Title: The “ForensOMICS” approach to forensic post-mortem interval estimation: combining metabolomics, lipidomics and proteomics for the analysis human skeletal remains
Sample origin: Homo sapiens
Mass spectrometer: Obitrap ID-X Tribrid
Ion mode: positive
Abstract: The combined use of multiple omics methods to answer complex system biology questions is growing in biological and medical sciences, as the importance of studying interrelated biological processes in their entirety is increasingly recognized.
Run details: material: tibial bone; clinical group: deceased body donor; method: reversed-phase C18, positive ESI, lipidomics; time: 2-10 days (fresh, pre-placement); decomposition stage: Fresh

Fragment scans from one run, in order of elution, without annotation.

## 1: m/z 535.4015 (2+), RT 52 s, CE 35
927.017 20
465.771 20
406.751 21
300.964 19
227.247 18
196.670 19
177.113 62
173.465 80
173.455 75
133.086 100

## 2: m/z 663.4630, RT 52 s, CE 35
663.466 100
607.393 25
551.331 20
528.401 6
495.268 40
439.205 33
383.142 20
327.079 21
307.683 7
284.695 6

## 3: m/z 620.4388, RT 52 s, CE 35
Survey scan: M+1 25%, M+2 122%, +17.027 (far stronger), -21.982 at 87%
620.443 100
603.412 28
277.217 26
233.191 12
177.112 11
172.200 8
133.086 19
119.866 9
89.060 25
87.044 10

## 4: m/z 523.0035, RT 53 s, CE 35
449.859 94
169.130 75
157.954 97
112.132 87
89.060 100
70.102 73

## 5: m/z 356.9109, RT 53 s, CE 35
328.867 34
281.013 27
277.822 25
220.935 100
167.141 29
147.080 24
90.977 93
80.092 28

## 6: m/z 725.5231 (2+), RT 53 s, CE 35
1263.686 22
917.584 19
727.028 21
254.809 15
177.112 49
173.465 91
173.455 100
160.224 16
134.090 20
133.086 99

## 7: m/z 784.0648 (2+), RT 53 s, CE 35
1131.983 10
769.297 9
715.618 10
584.855 11
518.729 8
312.853 10
297.714 8
266.004 8
174.864 8
173.462 100

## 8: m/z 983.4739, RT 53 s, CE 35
751.771 100
460.025 76
315.916 70
244.249 76
202.076 64
150.982 62
146.131 61
122.118 48
121.137 52
121.051 47

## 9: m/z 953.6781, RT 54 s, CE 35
953.677 100
814.392 25
766.952 24
566.548 27
554.021 20
368.382 23
133.161 17
102.097 12
101.109 11

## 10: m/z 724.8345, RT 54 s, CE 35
642.883 30
273.698 26
256.745 27
177.114 38
133.087 79
125.878 30
121.134 26
105.933 28
89.060 100
87.045 45

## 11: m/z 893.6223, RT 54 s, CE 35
820.671 82
773.095 82
759.563 85
438.020 83
287.701 77
267.753 72
227.744 64
196.235 73
133.086 100
112.856 73

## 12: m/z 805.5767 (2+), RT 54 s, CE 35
1440.145 11
1181.633 10
1161.713 11
954.351 10
903.940 10
873.305 10
665.802 11
344.493 11
173.463 100
173.454 29

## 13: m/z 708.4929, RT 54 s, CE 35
708.502 100
691.463 17
663.462 76
607.399 46
551.334 52
495.272 84
439.209 54
383.144 16
133.087 29
89.060 22

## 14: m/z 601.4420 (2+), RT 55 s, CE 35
509.161 17
484.883 16
435.078 19
370.181 17
274.763 16
200.069 17
177.112 22
173.465 79
173.456 100
133.086 41

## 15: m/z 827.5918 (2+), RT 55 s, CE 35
1319.240 13
1148.026 11
1034.005 12
761.363 12
724.793 11
583.402 13
342.910 11
316.752 11
173.464 100
173.454 52

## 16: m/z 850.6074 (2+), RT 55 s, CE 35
850.618 35
483.925 22
372.884 22
316.556 22
308.460 23
308.384 22
267.766 21
215.918 21
173.465 100
173.455 100

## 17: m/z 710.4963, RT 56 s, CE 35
631.226 27
337.391 25
297.259 26
269.110 27
262.312 26
168.100 28
133.087 88
121.877 24
89.061 100
87.045 45

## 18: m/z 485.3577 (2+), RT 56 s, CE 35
530.078 12
396.005 12
371.284 12
369.578 10
293.331 10
234.923 9
176.973 9
173.466 31
173.457 100
133.086 12

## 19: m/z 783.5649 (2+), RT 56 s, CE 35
1328.885 13
675.034 11
616.183 9
337.839 9
317.645 9
275.358 10
207.265 10
173.462 100
173.453 18
160.397 8

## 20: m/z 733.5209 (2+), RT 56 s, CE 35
1393.033 17
785.776 18
662.335 20
621.682 19
595.954 18
489.834 19
173.463 100
147.361 49
147.351 39
147.341 18

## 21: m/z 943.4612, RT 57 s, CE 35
606.606 100
563.307 90
438.530 99
358.051 95
265.178 88
242.841 94
189.087 83
135.977 65
127.166 70
98.908 52

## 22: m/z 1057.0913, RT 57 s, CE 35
946.654 87
676.038 77
671.801 82
611.699 81
595.220 79
533.934 100
513.610 73
460.406 89
429.794 74
305.807 71

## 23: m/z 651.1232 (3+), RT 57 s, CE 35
1853.815 27
1533.200 25
1250.574 23
1144.364 27
920.761 22
800.587 23
567.583 23
263.611 22
173.464 100
173.455 52

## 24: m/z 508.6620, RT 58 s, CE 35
395.417 52
353.307 55
274.255 48
191.950 54
154.061 48
136.050 54
127.976 49
89.060 100
76.007 50

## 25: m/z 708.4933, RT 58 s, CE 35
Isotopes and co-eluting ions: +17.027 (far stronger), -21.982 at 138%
708.499 100
663.461 71
607.398 53
551.334 56
495.272 88
439.208 50
383.145 30
327.081 27
227.202 29
89.060 29

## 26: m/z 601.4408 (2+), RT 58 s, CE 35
510.243 11
482.785 9
417.260 18
416.259 18
332.062 10
221.641 13
177.112 11
173.462 100
134.090 12
133.086 38

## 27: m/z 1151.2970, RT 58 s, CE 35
726.846 97
685.592 88
494.374 100
410.973 87
406.234 83
197.121 83
122.041 60

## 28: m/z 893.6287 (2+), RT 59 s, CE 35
1183.553 13
723.203 14
495.926 13
435.296 13
366.588 12
366.198 15
312.374 11
173.465 80
173.455 100
148.981 10

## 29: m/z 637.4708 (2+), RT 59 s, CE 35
1013.078 19
786.040 16
722.629 17
696.973 19
379.520 16
314.876 21
210.076 14
173.465 100
173.455 90
133.086 35

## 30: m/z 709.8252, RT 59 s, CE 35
664.463 60
608.399 35
496.273 54
383.145 34
305.130 26
251.267 25
242.081 25
177.114 39
133.087 55
89.060 100
